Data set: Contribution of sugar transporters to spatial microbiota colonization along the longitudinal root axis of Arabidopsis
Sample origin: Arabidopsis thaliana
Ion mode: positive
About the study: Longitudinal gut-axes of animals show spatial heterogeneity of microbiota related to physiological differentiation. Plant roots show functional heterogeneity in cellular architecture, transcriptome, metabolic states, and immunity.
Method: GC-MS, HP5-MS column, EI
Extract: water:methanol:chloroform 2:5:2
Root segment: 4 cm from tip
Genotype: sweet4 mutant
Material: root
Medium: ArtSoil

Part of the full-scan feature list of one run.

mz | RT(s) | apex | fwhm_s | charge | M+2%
141.0 | 687 | 1.5e3 | 2 | - | -
177.0 | 687 | 1.5e3 | 3 | - | -
161.0 | 687 | 1.3e3 | 3 | - | -
247.1 | 688 | 3.9e3 | 2 | 1 | 16
191.1 | 688 | 3.6e3 | 2 | 1 | -
128.0 | 688 | 3.0e3 | 3 | - | -
91.0 | 688 | 2.7e3 | 3 | - | -
151.0 | 688 | 2.1e3 | 2 | - | -
235.0 | 688 | 1.9e3 | 2 | - | -
189.0 | 688 | 1.7e3 | 2 | - | -
124.1 | 688 | 1.6e3 | 2 | - | -
175.1 | 688 | 3.6e3 | 2 | - | -
221.0 | 688 | 3.4e3 | 2 | 1 | 13
107.0 | 688 | 3.1e3 | 17 | - | -
243.1 | 688 | 2.7e3 | 2 | - | -
120.0 | 688 | 2.0e3 | 2 | - | -
245.0 | 689 | 1.7e3 | 1 | - | -
211.0 | 691 | 4.0e3 | 2 | 1 | -
327.1 | 691 | 4.6e3 | 1 | 1 | 17
179.0 | 691 | 1.4e3 | 1 | - | -
447.1 | 692 | 2.1e3 | 2 | 1 | -
205.1 | 692 | 3.0e3 | 2 | 1 | -
217.1 | 692 | 2.5e3 | 3 | - | -
292.1 | 692 | 4.2e3 | 2 | 1 | 18
220.0 | 692 | 2.3e3 | 2 | - | -
83.1 | 692 | 3.6e3 | 2 | - | -
143.0 | 692 | 1.7e3 | 4 | - | -
231.1 | 693 | 2.5e3 | 2 | - | -
317.1 | 693 | 1.6e3 | 2 | - | -
191.1 | 693 | 3.6e3 | 2 | - | -
220.1 | 696 | 3.3e3 | 2 | - | -
218.0 | 696 | 2.9e3 | 2 | - | -
243.2 | 696 | 4.8e3 | 2 | 1 | -
207.0 | 697 | 7.5e3 | 2 | 1 | 18
295.1 | 697 | 4.9e3 | 2 | - | -
341.0 | 697 | 3.9e3 | 2 | - | -
296.1 | 697 | 2.1e3 | 2 | - | -
267.0 | 697 | 2.1e3 | 3 | - | -
324.9 | 697 | 1.5e3 | 2 | - | -
343.0 | 697 | 1.5e3 | 2 | - | -
355.0 | 698 | 3.4e3 | 2 | 1 | 25
281.0 | 698 | 2.9e3 | 2 | - | -
341.9 | 698 | 1.7e3 | 1 | - | -
87.0 | 698 | 1.3e3 | 4 | - | -
219.1 | 698 | 3.5e3 | 2 | - | -
83.1 | 699 | 3.7e3 | 2 | - | -
125.0 | 699 | 1.3e3 | 2 | - | -
159.0 | 700 | 2.1e3 | 2 | - | -
215.1 | 700 | 1.8e3 | 2 | - | -
143.0 | 700 | 1.8e3 | 5 | - | -
243.0 | 701 | 1.8e3 | 2 | - | -
115.0 | 701 | 2.8e3 | 3 | - | -
244.1 | 701 | 2.5e3 | 2 | - | -
362.1 | 701 | 2.1e3 | 1 | - | -
292.1 | 701 | 4.3e3 | 2 | 1 | 16
220.0 | 701 | 2.3e3 | 2 | - | -
257.0 | 701 | 1.4e3 | 1 | - | -
232.0 | 701 | 1.4e3 | 2 | - | -
205.0 | 702 | 2.6e3 | 2 | - | -
102.0 | 702 | 1.8e3 | 3 | - | -
204.0 | 702 | 3.9e3 | 2 | - | -
160.0 | 703 | 1.3e3 | 2 | - | -
115.9 | 703 | 1.4e3 | 7 | - | -
383.2 | 704 | 4.2e3 | 2 | 1 | 10
363.0 | 704 | 1.7e3 | 2 | - | -
169.1 | 704 | 3.0e3 | 2 | - | -
201.1 | 704 | 1.6e3 | 3 | - | -
83.0 | 704 | 2.4e3 | 2 | - | -
129.0 | 705 | 3.4e3 | 2 | - | -
247.1 | 705 | 1.3e3 | 2 | - | -
198.0 | 705 | 2.6e3 | 2 | - | -
100.0 | 705 | 2.2e3 | 4 | - | -
257.0 | 705 | 2.0e3 | 2 | 1 | -
156.0 | 706 | 2.3e3 | 2 | - | -
155.0 | 706 | 2.0e3 | 2 | - | -
185.0 | 706 | 1.3e3 | 5 | - | -
221.0 | 707 | 1.5e3 | 3 | - | -
243.1 | 707 | 2.3e3 | 1 | - | -
244.1 | 707 | 1.4e3 | 2 | - | -
259.0 | 707 | 1.5e3 | 2 | - | -
70.1 | 707 | 4.7e3 | 2 | - | -
110.0 | 707 | 4.6e3 | 2 | - | -
184.0 | 707 | 4.6e3 | 3 | - | -
224.0 | 707 | 3.2e3 | 2 | - | -
82.0 | 707 | 1.5e3 | 2 | - | -
130.0 | 708 | 8.6e3 | 3 | - | -
134.0 | 708 | 5.8e3 | 61 | - | -
205.0 | 708 | 1.5e3 | 2 | - | -
146.1 | 708 | 7.0e3 | 2 | - | -
132.0 | 708 | 6.7e3 | 2 | - | -
91.0 | 708 | 6.6e3 | 2 | - | -
105.0 | 708 | 6.1e3 | 2 | - | -
102.0 | 708 | 3.0e3 | 2 | - | -
116.0 | 708 | 2.0e3 | 3 | - | -
114.0 | 708 | 2.0e3 | 2 | - | -
89.0 | 708 | 1.3e3 | 6 | - | -
250.1 | 708 | 9.2e3 | 2 | 1 | 8
84.1 | 708 | 6.9e3 | 2 | - | -
103.0 | 708 | 5.5e3 | 3 | - | -
104.0 | 708 | 3.7e3 | 2 | - | -
118.0 | 708 | 2.2e3 | 2 | - | -
144.0 | 708 | 2.1e3 | 2 | - | -
65.0 | 708 | 1.8e3 | 2 | - | -
159.0 | 708 | 1.7e3 | 2 | - | -
145.0 | 708 | 1.3e3 | 3 | - | -
173.1 | 709 | 1.5e3 | 1 | - | -
187.0 | 709 | 1.4e3 | 2 | - | -
153.0 | 709 | 2.3e3 | 2 | - | -
83.1 | 709 | 2.0e3 | 3 | - | -
99.0 | 713 | 2.2e3 | 2 | - | -
71.1 | 713 | 7.5e3 | 2 | - | -
113.0 | 713 | 2.1e3 | 3 | - | -
85.1 | 713 | 6.6e3 | 2 | - | -
177.0 | 715 | 1.4e3 | 2 | - | -
159.1 | 716 | 9.8e3 | 2 | 1 | 10
143.0 | 716 | 2.1e3 | 3 | - | -
116.0 | 716 | 5.0e3 | 2 | - | -
118.0 | 716 | 2.2e3 | 2 | - | -
141.1 | 716 | 1.4e3 | 2 | - | -
234.1 | 716 | 5.4e3 | 2 | 1 | 12
191.0 | 716 | 2.5e3 | 3 | - | -
306.1 | 716 | 9.6e3 | 2 | - | -
117.0 | 716 | 9.5e3 | 2 | - | -
205.1 | 716 | 8.1e3 | 2 | 1 | -
307.1 | 716 | 3.4e3 | 2 | - | -
308.1 | 716 | 1.9e3 | 2 | 1 | -
231.1 | 716 | 2.1e3 | 2 | - | -
218.0 | 717 | 2.6e3 | 3 | - | -
217.1 | 717 | 5.5e3 | 2 | - | -
299.0 | 717 | 1.3e3 | 2 | - | -
373.1 | 717 | 1.5e3 | 2 | - | -
155.0 | 718 | 2.0e3 | 3 | - | -
221.0 | 719 | 1.6e3 | 4 | - | -
225.0 | 719 | 1.4e3 | 4 | - | -
363.1 | 719 | 1.3e3 | 2 | 1 | -
283.0 | 719 | 3.2e3 | 4 | 1 | -
227.0 | 719 | 2.1e3 | 3 | - | -
211.0 | 720 | 8.5e3 | 4 | 1 | 11
129.0 | 720 | 2.6e3 | 8 | - | -
156.1 | 722 | 1.1e4 | 2 | - | -
257.1 | 722 | 1.3e3 | 2 | - | -
157.0 | 722 | 4.1e3 | 3 | - | -
179.0 | 722 | 3.4e3 | 2 | 1 | 24
267.0 | 722 | 2.0e3 | 2 | 1 | -
193.0 | 722 | 1.5e3 | 2 | - | -
327.1 | 723 | 8.1e3 | 2 | 1 | 17
254.1 | 723 | 4.5e3 | 1 | - | -
253.0 | 723 | 1.6e3 | 6 | - | -
209.0 | 723 | 1.4e3 | 2 | - | -
255.0 | 723 | 1.4e3 | 2 | - | -
295.1 | 724 | 2.3e3 | 2 | - | -
310.1 | 724 | 2.7e3 | 2 | - | -
244.0 | 724 | 1.3e3 | 4 | - | -
217.1 | 725 | 5.5e3 | 1 | - | -
142.1 | 728 | 2.4e3 | 2 | - | -
258.1 | 731 | 7.6e3 | 2 | - | -
174.1 | 731 | 3.3e3 | 2 | - | -
274.1 | 731 | 3.0e3 | 2 | 1 | -
86.0 | 731 | 2.0e3 | 2 | - | -
112.0 | 731 | 1.5e3 | 2 | - | -
172.0 | 731 | 1.4e3 | 2 | - | -
321.0 | 731 | 1.4e3 | 1 | - | -
83.0 | 731 | 1.3e3 | 4 | - | -
129.1 | 731 | 1.2e4 | 2 | - | -
218.1 | 731 | 1.1e4 | 2 | - | -
100.0 | 731 | 9.0e3 | 2 | - | -
133.0 | 731 | 8.8e3 | 2 | - | -
363.2 | 731 | 8.0e3 | 2 | 1 | 18
204.1 | 731 | 7.8e3 | 2 | - | -
221.0 | 731 | 4.0e3 | 2 | - | -
245.1 | 731 | 3.9e3 | 2 | - | -
140.0 | 731 | 3.9e3 | 2 | - | -
115.0 | 731 | 3.4e3 | 2 | - | -
132.0 | 731 | 3.4e3 | 2 | - | -
219.0 | 731 | 3.1e3 | 2 | - | -
114.0 | 731 | 2.8e3 | 2 | - | -
113.0 | 731 | 2.4e3 | 2 | - | -
259.0 | 731 | 2.4e3 | 1 | - | -
205.0 | 731 | 2.2e3 | 2 | - | -
203.0 | 731 | 2.1e3 | 2 | - | -
214.0 | 731 | 1.6e3 | 2 | - | -
159.0 | 731 | 1.6e3 | 2 | - | -
216.0 | 731 | 1.6e3 | 1 | - | -
155.0 | 731 | 1.4e3 | 2 | - | -
244.0 | 731 | 1.3e3 | 2 | - | -
220.0 | 731 | 1.3e3 | 2 | - | -
320.1 | 731 | 3.5e3 | 2 | - | -
101.0 | 731 | 2.7e3 | 3 | - | -
202.0 | 731 | 2.3e3 | 2 | - | -
98.0 | 731 | 1.6e3 | 2 | - | -
102.0 | 731 | 1.5e3 | 3 | - | -
99.0 | 731 | 1.4e3 | 2 | - | -
190.0 | 731 | 1.4e3 | 2 | - | -
217.1 | 731 | 6.1e3 | 2 | - | -
267.1 | 733 | 7.3e3 | 2 | 1 | 16
223.0 | 733 | 5.1e3 | 2 | - | -
193.0 | 733 | 3.9e3 | 2 | 1 | 11
282.0 | 733 | 2.0e3 | 2 | - | -
224.0 | 733 | 1.4e3 | 2 | - | -
262.2 | 734 | 1.1e4 | 2 | 1 | 11
